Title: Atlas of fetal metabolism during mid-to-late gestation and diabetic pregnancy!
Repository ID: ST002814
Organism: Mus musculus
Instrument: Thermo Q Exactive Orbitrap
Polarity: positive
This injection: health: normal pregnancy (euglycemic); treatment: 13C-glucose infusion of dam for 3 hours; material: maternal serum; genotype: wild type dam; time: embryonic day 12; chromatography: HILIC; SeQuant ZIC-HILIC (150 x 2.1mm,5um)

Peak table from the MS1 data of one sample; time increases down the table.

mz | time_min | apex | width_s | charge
297.947 | 22.03 | 4.8e3 | 170 | -
300.201 | 22.03 | 4.8e3 | 65 | -
216.159 | 22.03 | 4.1e3 | 24 | -
212.136 | 22.09 | 1.5e4 | 38 | -
95.040 | 22.09 | 1.4e4 | 239 | -
180.061 | 22.09 | 7.5e3 | 278 | -
279.101 | 22.09 | 7.5e3 | 335 | -
229.154 | 22.09 | 6.5e3 | 310 | -
135.080 | 22.09 | 5.1e3 | 328 | -
173.017 | 22.14 | 3.6e4 | 274 | -
156.002 | 22.14 | 1.5e4 | 271 | -
195.977 | 22.14 | 9.9e3 | 170 | -
419.914 | 22.14 | 9.4e3 | 224 | -
219.971 | 22.14 | 8.9e3 | 242 | -
341.937 | 22.14 | 5.7e3 | 228 | -
137.980 | 22.14 | 5.5e3 | 86 | -
101.060 | 22.14 | 5.2e3 | 135 | -
199.014 | 22.14 | 3.8e3 | 28 | -
212.059 | 22.20 | 4.5e4 | 24 | -
212.174 | 22.20 | 3.4e4 | 21 | -
274.993 | 22.20 | 3.1e4 | 305 | -
212.010 | 22.20 | 2.5e4 | 21 | -
163.029 | 22.20 | 2.0e4 | 328 | -
437.924 | 22.20 | 8.3e3 | 235 | -
143.070 | 22.20 | 5.7e3 | 288 | -
198.016 | 22.20 | 5.0e3 | 62 | -
161.096 | 22.20 | 4.3e3 | 38 | -
233.967 | 22.26 | 2.2e4 | 284 | -
260.997 | 22.26 | 1.1e4 | 253 | -
168.043 | 22.26 | 1.1e4 | 274 | -
138.070 | 22.26 | 6.7e3 | 238 | -
217.006 | 22.26 | 5.7e3 | 196 | -
251.993 | 22.26 | 5.4e3 | 210 | -
96.024 | 22.26 | 4.8e3 | 52 | -
258.928 | 22.26 | 4.6e3 | 31 | -
206.139 | 22.26 | 4.3e3 | 75 | -
271.090 | 22.26 | 4.1e3 | 31 | -
208.154 | 22.26 | 4.0e3 | 24 | -
199.996 | 22.31 | 1.9e4 | 292 | -
375.924 | 22.31 | 7.7e3 | 260 | -
